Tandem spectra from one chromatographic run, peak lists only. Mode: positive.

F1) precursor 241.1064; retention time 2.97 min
m/z: 105.019 121.039 141.064 206.046 241.106
Abundance: 12 12 10 11 100

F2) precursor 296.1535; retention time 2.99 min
m/z: 95.087 182.064 186.932 225.116 234.964 241.080 281.072 293.095 294.148 296.152
Abundance: 10 8 6 7 9 8 10 6 7 100

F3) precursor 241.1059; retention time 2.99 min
m/z: 109.097 147.143 182.075 207.095 212.137 217.999 219.034 230.094 238.834 241.107
Abundance: 10 6 11 10 7 10 6 11 3 100

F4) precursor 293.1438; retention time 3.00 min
m/z: 134.092 144.080 183.075 232.016 255.046 260.089 277.145 277.178 291.112 293.146
Abundance: 30 25 41 34 28 37 30 25 36 100

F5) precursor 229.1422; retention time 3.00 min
m/z: 117.938 125.058 125.096 150.050 165.087 176.977 193.098 196.122 225.985 229.141
Abundance: 16 18 19 15 16 16 15 17 26 100

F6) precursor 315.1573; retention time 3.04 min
m/z: 144.078 208.164 210.118 219.122 293.132 293.156 294.053 307.676 308.167 315.156
Abundance: 19 19 19 19 19 24 19 19 19 100

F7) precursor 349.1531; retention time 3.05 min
m/z: 131.069 165.056 189.047 233.071 303.184 318.191 318.684 326.145 326.198 327.146
Abundance: 18 18 24 25 19 21 25 100 20 19

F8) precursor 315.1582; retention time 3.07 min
m/z: 89.059 205.096 207.049 216.118 233.069 293.139 296.904 299.156 307.678 315.155
Abundance: 34 43 41 33 43 36 36 33 37 100

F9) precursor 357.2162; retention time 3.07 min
m/z: 143.091 184.126 250.156 263.168 277.102 303.084 328.061 349.176 355.208 357.214
Abundance: 19 17 55 22 17 17 17 21 16 100

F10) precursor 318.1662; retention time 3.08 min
m/z: 80.057 89.059 133.088 146.095 164.105 166.088 199.128 210.068 281.039 318.165
Abundance: 15 16 16 20 16 14 15 16 15 100

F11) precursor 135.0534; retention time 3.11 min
m/z: 134.994 135.054 135.232 135.276
Abundance: 44 100 15 20

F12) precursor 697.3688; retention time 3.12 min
m/z: 149.030 218.087 224.174 331.152 395.913 469.087 511.225 610.502 692.131 697.361
Abundance: 14 14 14 12 16 13 15 12 15 100

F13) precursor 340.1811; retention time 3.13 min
m/z: 190.051 200.108 215.983 217.254 271.158 280.229 308.911 310.124 338.179 340.178
Abundance: 3 3 3 3 3 3 2 6 4 100

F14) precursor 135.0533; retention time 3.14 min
m/z: 106.995 109.074 135.055
Abundance: 37 46 100

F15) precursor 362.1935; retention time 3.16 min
m/z: 89.055 178.069 180.041 200.131 206.057 210.117 219.125 241.135 285.157 362.192
Abundance: 4 4 4 4 4 4 7 4 4 100

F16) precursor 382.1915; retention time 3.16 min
m/z: 174.086 178.996 233.069 248.137 267.122 330.884 340.174 357.821 380.176 382.190
Abundance: 9 11 14 16 12 11 9 10 16 100

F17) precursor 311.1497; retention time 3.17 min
m/z: 104.057 156.986 231.009 244.069 245.070 271.079 301.130 302.969 309.170 311.149
Abundance: 12 14 13 11 16 10 14 12 11 100

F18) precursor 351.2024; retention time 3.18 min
m/z: 89.059 122.065 133.085 144.078 166.089 177.116 188.101 232.126 312.667 351.199
Abundance: 90 44 66 55 100 56 73 44 47 71

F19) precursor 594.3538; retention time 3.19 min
m/z: 117.091 147.046 147.073 405.280 476.422 541.309 545.560 581.298 592.766 594.354
Abundance: 39 86 33 41 32 58 31 45 42 100

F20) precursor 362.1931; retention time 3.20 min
m/z: 133.084 197.090 207.001 211.096 277.092 332.146 351.710 352.202 360.190 362.191
Abundance: 4 3 3 3 3 3 4 5 3 100

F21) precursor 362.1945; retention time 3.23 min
m/z: 89.058 102.066 133.086 155.099 177.112 199.131 200.131 221.137 332.126 362.190
Abundance: 38 12 58 15 16 9 10 20 17 100

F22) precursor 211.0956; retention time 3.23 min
m/z: 81.995 115.921 128.956 143.103 175.143 175.968 194.954 199.091 207.143 211.096
Abundance: 12 12 15 16 15 14 13 17 18 100

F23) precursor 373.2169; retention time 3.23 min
m/z: 89.058 133.085 144.074 166.089 175.096 177.111 188.100 210.115 276.157 373.215
Abundance: 62 84 52 100 32 40 72 51 32 37

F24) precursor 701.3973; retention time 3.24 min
m/z: 89.055 181.051 256.245 463.491 551.634 596.004 620.148 670.969 676.389 701.393
Abundance: 17 15 16 16 18 15 15 16 20 100

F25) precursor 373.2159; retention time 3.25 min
m/z: 89.059 133.085 144.077 166.090 175.095 188.104 210.115 211.168 254.138 373.218
Abundance: 26 44 92 48 24 57 100 27 32 47

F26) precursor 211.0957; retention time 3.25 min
m/z: 125.989 139.028 139.089 141.140 179.004 184.955 211.097
Abundance: 17 22 17 12 15 21 100

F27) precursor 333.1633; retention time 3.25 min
m/z: 78.943 177.115 181.067 194.108 210.111 221.138 222.132 326.165 326.654 333.161
Abundance: 25 16 16 23 20 19 17 17 18 100

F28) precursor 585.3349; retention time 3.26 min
m/z: 77.004 89.061 103.017 133.085 147.046 191.073 266.073 286.028 478.951 583.328
Abundance: 23 22 20 22 100 37 22 20 21 31

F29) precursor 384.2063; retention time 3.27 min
m/z: 89.057 133.085 155.097 166.085 177.110 221.140 287.183 337.892 354.145 384.205
Abundance: 4 10 7 3 5 8 3 3 3 100

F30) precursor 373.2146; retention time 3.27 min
m/z: 89.060 144.075 158.069 166.092 175.090 188.105 210.113 232.125 312.100 340.886
Abundance: 50 100 21 35 22 63 25 39 24 24

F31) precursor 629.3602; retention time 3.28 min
m/z: 142.049 145.068 147.046 165.058 189.095 191.075 233.121 235.099 449.515 627.407
Abundance: 11 17 100 18 25 36 12 18 14 13

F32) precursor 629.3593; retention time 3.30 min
m/z: 103.022 147.048 149.043 189.095 191.073 235.098 279.126 502.066 626.225 627.295
Abundance: 23 100 16 20 28 22 35 12 12 13

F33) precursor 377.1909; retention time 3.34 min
m/z: 144.085 177.114 178.053 217.105 232.141 241.113 248.090 298.108 375.178 377.188
Abundance: 4 3 4 3 4 3 3 3 6 100

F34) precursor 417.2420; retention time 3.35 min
m/z: 89.057 133.085 144.078 166.089 186.036 188.103 232.127 233.086 396.238 417.236
Abundance: 100 69 71 80 35 37 91 35 33 67

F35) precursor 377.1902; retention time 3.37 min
m/z: 89.059 95.019 116.996 133.083 155.098 173.067 177.115 205.122 355.714 377.186
Abundance: 6 6 5 7 5 5 11 6 5 100

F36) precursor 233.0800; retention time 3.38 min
m/z: 99.985 135.052 149.091 171.019 188.980 190.973 196.083 217.102 223.023 233.081
Abundance: 11 14 15 13 14 18 14 11 15 100

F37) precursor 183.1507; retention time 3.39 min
m/z: 80.965 142.958 143.997 156.138 157.142 159.972 172.971 172.997 180.070 183.151
Abundance: 10 11 9 100 10 9 12 12 9 89

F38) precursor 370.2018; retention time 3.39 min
m/z: 89.059 147.047 173.070 183.102 191.076 199.123 204.088 216.104 221.144 235.103
Abundance: 60 100 52 40 45 43 56 73 45 60

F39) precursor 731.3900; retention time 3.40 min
m/z: 145.075 310.949 424.493 428.230 446.938 497.886 549.172 689.362 713.393 731.388
Abundance: 16 15 16 13 17 17 14 14 17 100

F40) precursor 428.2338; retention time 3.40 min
m/z: 89.059 133.086 146.094 177.112 240.108 384.731 398.177 407.182 426.208 428.233
Abundance: 70 52 31 40 29 29 68 52 30 100

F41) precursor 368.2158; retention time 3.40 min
m/z: 89.060 101.042 133.086 145.066 146.093 147.048 165.056 189.096 194.096 238.117
Abundance: 51 37 100 54 60 62 40 46 56 48

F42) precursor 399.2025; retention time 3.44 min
m/z: 103.027 144.083 147.047 155.101 168.108 177.111 205.116 260.134 283.140 399.200
Abundance: 22 26 22 24 23 53 22 21 24 100

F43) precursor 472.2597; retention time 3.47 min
m/z: 87.045 133.084 174.068 232.128 243.151 298.139 440.541 451.207 461.280 472.257
Abundance: 7 8 8 8 8 8 8 19 8 100

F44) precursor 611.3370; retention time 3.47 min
m/z: 89.059 133.097 173.926 175.096 303.181 349.191 479.926 507.885 568.839 600.845
Abundance: 100 66 65 72 62 62 73 71 66 65

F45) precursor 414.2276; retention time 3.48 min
m/z: 133.088 145.068 147.047 161.088 189.097 191.075 216.108 260.132 261.126 282.156
Abundance: 33 36 100 29 34 38 31 55 24 26

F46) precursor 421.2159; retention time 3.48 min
m/z: 89.062 147.050 148.047 164.107 177.110 199.128 221.137 382.250 382.709 421.213
Abundance: 10 10 8 8 13 15 10 8 8 100

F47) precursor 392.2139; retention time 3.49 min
m/z: 102.066 133.090 145.071 147.047 147.066 157.083 173.074 216.104 282.157 389.886
Abundance: 26 27 34 100 29 28 38 40 29 31

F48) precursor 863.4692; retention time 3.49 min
m/z: 420.813 590.410 677.352 683.370 702.194 705.645 755.247 859.981 860.973 863.463
Abundance: 4 6 6 5 5 5 5 5 5 100

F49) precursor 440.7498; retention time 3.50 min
m/z: 133.085 188.100 191.072 216.107 218.097 260.130 262.117 351.175 414.225 414.722
Abundance: 68 73 61 96 61 76 75 62 100 64

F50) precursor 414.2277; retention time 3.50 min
m/z: 89.059 103.018 133.087 145.068 147.048 189.095 191.074 199.122 226.098 238.123
Abundance: 58 62 55 73 100 70 58 58 58 69

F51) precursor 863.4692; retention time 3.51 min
m/z: 191.075 233.078 521.279 559.003 566.566 574.232 762.282 763.270 806.680 863.467
Abundance: 6 6 5 5 5 5 6 6 5 100

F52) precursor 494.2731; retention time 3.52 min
m/z: 134.097 228.161 464.214 464.724 473.222 473.723 473.916 491.768 491.825 494.270
Abundance: 10 11 17 17 30 15 21 16 11 100

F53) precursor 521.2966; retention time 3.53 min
m/z: 133.088 289.856 303.004 341.239 387.424 388.830 465.240 517.007 518.287 521.293
Abundance: 5 6 5 5 6 5 6 5 6 100

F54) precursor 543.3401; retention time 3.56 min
m/z: 129.088 133.083 173.116 177.124 257.038 263.213 323.198 486.888 510.056 524.754
Abundance: 100 74 70 64 59 61 57 80 65 81

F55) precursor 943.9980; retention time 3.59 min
m/z: 215.131 226.077 247.132 329.980 340.031 357.028 549.165 604.707 628.725 941.654
Abundance: 80 80 71 80 96 73 69 100 73 95

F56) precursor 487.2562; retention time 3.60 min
m/z: 86.101 147.049 191.077 238.118 283.140 359.188 437.737 448.546 481.933 487.252
Abundance: 6 11 6 10 6 7 5 5 5 100

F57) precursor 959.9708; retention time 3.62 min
m/z: 213.143 225.139 569.199 634.709 727.868 735.308 744.809 781.202 878.544 906.319
Abundance: 74 65 62 57 57 58 100 63 65 58

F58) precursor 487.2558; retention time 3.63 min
m/z: 161.084 166.085 175.103 183.799 239.113 283.170 446.858 477.785 484.737 487.251
Abundance: 24 27 24 24 24 23 39 25 24 100

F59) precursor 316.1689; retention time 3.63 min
m/z: 77.086 115.098 127.079 150.062 233.135 238.047 264.029 269.921 298.193 316.168
Abundance: 30 19 20 25 18 22 28 25 24 100

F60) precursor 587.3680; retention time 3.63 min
m/z: 87.047 129.092 133.084 177.116 259.047 398.223 463.975 565.580 568.284 587.365
Abundance: 47 73 71 39 45 43 57 45 45 100

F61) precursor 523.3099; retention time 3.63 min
m/z: 200.026 335.170 460.921 480.493 490.766 498.489 503.926 508.586 516.039 523.306
Abundance: 15 14 15 16 18 15 28 17 16 100

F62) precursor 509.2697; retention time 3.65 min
m/z: 133.098 211.763 227.225 261.139 298.170 420.165 443.242 464.768 506.279 509.265
Abundance: 5 6 6 5 5 5 6 5 6 100

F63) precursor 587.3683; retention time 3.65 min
m/z: 129.092 173.117 175.080 240.136 275.013 276.863 377.950 516.247 561.266 585.272
Abundance: 48 29 25 27 24 32 28 32 25 100

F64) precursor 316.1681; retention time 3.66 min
m/z: 115.036 146.093 158.094 163.044 186.136 198.127 271.079 285.128 290.103 316.167
Abundance: 26 54 32 34 25 27 27 29 41 100

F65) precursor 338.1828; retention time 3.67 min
m/z: 184.026 192.008 281.003 297.011 301.891 314.015 317.110 318.119 336.175 338.181
Abundance: 6 4 5 5 5 5 5 5 6 100

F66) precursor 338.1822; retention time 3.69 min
m/z: 98.973 102.064 143.118 224.993 253.150 268.877 277.102 277.141 317.152 338.180
Abundance: 22 21 19 18 27 19 18 20 18 100

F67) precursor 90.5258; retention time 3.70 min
m/z: 79.018 81.988 86.889 87.004 87.921 88.021
Abundance: 100 22 9 29 7 67

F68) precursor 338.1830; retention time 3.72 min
m/z: 133.086 135.052 146.095 177.112 222.153 252.059 252.976 267.183 317.708 338.182
Abundance: 27 22 29 25 22 24 27 22 21 100

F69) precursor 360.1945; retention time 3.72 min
m/z: 87.043 164.097 202.116 215.084 240.117 317.113 322.173 349.194 358.186 360.193
Abundance: 6 8 7 5 6 6 6 6 6 100

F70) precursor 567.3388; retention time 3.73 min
m/z: 133.084 147.046 177.118 194.091 233.078 305.143 473.257 545.954 552.633 567.335
Abundance: 18 14 13 14 14 14 13 16 16 100

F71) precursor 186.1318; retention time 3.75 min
m/z: 97.991 99.985 109.060 157.982 162.012 163.116 164.115 165.118 181.134 182.061
Abundance: 30 31 33 31 33 100 27 36 27 39

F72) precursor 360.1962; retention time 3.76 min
m/z: 80.055 133.084 133.108 155.095 221.138 250.036 280.875 283.170 309.149 360.195
Abundance: 9 9 10 15 9 10 9 11 9 100

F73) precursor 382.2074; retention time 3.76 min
m/z: 188.103 327.259 333.970 359.147 372.107 373.201 374.124 379.703 380.219 382.208
Abundance: 7 6 6 7 6 6 7 7 10 100

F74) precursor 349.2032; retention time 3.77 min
m/z: 89.062 131.074 144.077 166.092 177.112 188.106 199.122 208.112 210.114 327.187
Abundance: 45 52 59 100 52 47 65 47 44 45

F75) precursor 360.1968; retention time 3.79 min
m/z: 89.061 133.084 142.094 175.114 177.112 221.141 247.101 330.920 358.258 360.193
Abundance: 53 81 61 36 44 36 39 42 39 100

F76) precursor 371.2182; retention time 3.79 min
m/z: 89.057 133.087 142.075 144.080 166.092 177.118 199.125 200.133 230.133 347.164
Abundance: 58 51 43 75 100 44 74 41 41 42

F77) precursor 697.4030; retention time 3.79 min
m/z: 281.125 556.751 565.850 567.194 584.552 655.354 656.866 693.372 694.434 697.396
Abundance: 15 14 14 14 15 15 16 19 29 100

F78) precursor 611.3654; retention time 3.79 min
m/z: 183.104 194.119 256.168 355.132 357.328 397.863 431.896 514.910 609.339 611.361
Abundance: 14 13 14 14 13 19 20 13 27 100

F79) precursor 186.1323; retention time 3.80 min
m/z: 107.964 127.097 128.953 146.107 163.113 163.942 164.115 171.142 181.130 186.130
Abundance: 38 41 71 34 100 42 45 40 78 38

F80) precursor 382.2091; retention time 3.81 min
m/z: 89.060 102.068 111.073 124.079 125.083 133.085 146.096 177.114 311.114 382.207
Abundance: 4 4 5 4 5 8 4 6 5 100

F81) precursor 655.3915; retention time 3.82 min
m/z: 125.158 133.082 221.061 251.085 343.111 541.752 630.178 642.953 652.073 655.385
Abundance: 19 15 17 16 15 16 15 16 19 100

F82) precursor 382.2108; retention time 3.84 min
m/z: 87.043 89.063 146.093 188.098 222.139 243.162 312.090 320.110 358.247 382.207
Abundance: 40 23 19 19 22 19 18 21 20 100

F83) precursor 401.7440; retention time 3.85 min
m/z: 89.059 101.062 102.063 143.084 164.089 188.103 240.219 266.862 312.881 372.940
Abundance: 100 60 49 50 49 69 51 51 60 56

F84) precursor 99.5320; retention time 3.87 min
m/z: 79.016 88.021 97.026
Abundance: 100 61 37

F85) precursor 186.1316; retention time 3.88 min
m/z: 84.959 109.068 127.099 128.094 144.996 145.103 145.934 163.114 173.966 177.017
Abundance: 33 30 39 36 36 36 45 100 31 33

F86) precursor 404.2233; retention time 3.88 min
m/z: 89.059 111.069 133.086 188.105 190.127 221.145 394.702 401.047 402.215 404.219
Abundance: 8 8 9 10 8 11 9 10 9 100

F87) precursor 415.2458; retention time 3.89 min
m/z: 89.061 111.084 124.086 134.092 144.076 166.092 199.130 221.141 313.078 415.246
Abundance: 66 59 59 60 58 57 59 64 72 100

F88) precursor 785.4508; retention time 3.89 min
m/z: 107.964 317.095 412.151 426.211 499.378 667.203 684.659 748.119 782.482 785.454
Abundance: 24 19 25 19 21 24 19 24 21 100

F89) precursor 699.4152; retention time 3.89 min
m/z: 135.052 137.061 221.064 312.265 441.192 589.989 601.733 625.284 662.761 699.413
Abundance: 10 9 13 12 12 10 11 11 10 100

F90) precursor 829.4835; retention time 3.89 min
m/z: 170.100 256.079 371.235 607.641 614.963 730.173 773.125 788.428 816.304 829.475
Abundance: 22 21 31 29 21 24 21 22 26 100

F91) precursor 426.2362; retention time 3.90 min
m/z: 111.073 129.091 133.083 177.111 199.119 232.134 301.061 337.402 423.731 426.231
Abundance: 6 8 9 9 11 6 7 5 9 100

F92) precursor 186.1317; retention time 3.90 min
m/z: 85.049 127.095 143.103 145.099 160.021 162.004 163.041 163.114 164.130 169.004
Abundance: 44 44 26 33 34 35 35 100 30 26

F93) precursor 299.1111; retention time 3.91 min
m/z: 174.919 223.037 238.136 256.130 257.249 266.959 268.127 281.969 287.116 299.107
Abundance: 27 33 31 30 43 31 31 40 35 100

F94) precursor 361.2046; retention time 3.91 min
m/z: 89.059 155.103 199.130 204.080 213.157 250.080 328.338 336.942 359.188 361.207
Abundance: 40 45 59 36 47 41 55 36 45 100

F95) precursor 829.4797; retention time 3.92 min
m/z: 172.949 265.035 299.934 486.124 699.675 701.729 776.024 786.994 826.655 829.475
Abundance: 28 28 33 31 28 27 33 33 34 100

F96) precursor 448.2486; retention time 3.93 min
m/z: 102.064 139.059 155.103 173.117 177.109 188.100 233.130 414.699 446.235 448.245
Abundance: 9 6 7 7 9 6 6 6 6 100

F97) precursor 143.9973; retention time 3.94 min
m/z: 84.958 103.956 104.008 113.072 120.073 121.966 122.019 125.980 131.968 142.023
Abundance: 24 100 39 24 24 46 30 31 34 36

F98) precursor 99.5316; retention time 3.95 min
m/z: 79.019 88.019 91.022 97.029
Abundance: 88 90 100 80

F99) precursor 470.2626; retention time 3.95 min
m/z: 86.070 133.083 192.976 213.791 318.684 391.199 414.906 426.257 436.214 470.256
Abundance: 22 23 23 26 21 22 24 21 26 100

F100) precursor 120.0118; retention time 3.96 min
m/z: 97.003 97.399 97.839 98.462 111.036 120.011
Abundance: 20 27 4 24 20 100

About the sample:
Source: Homo sapiens
MS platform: maXis
Run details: method: C18 reverse phase, ESI positive, maXis; clinical group: healthy; extract: ethanol-water (1:1); material: hand skin swab
Study: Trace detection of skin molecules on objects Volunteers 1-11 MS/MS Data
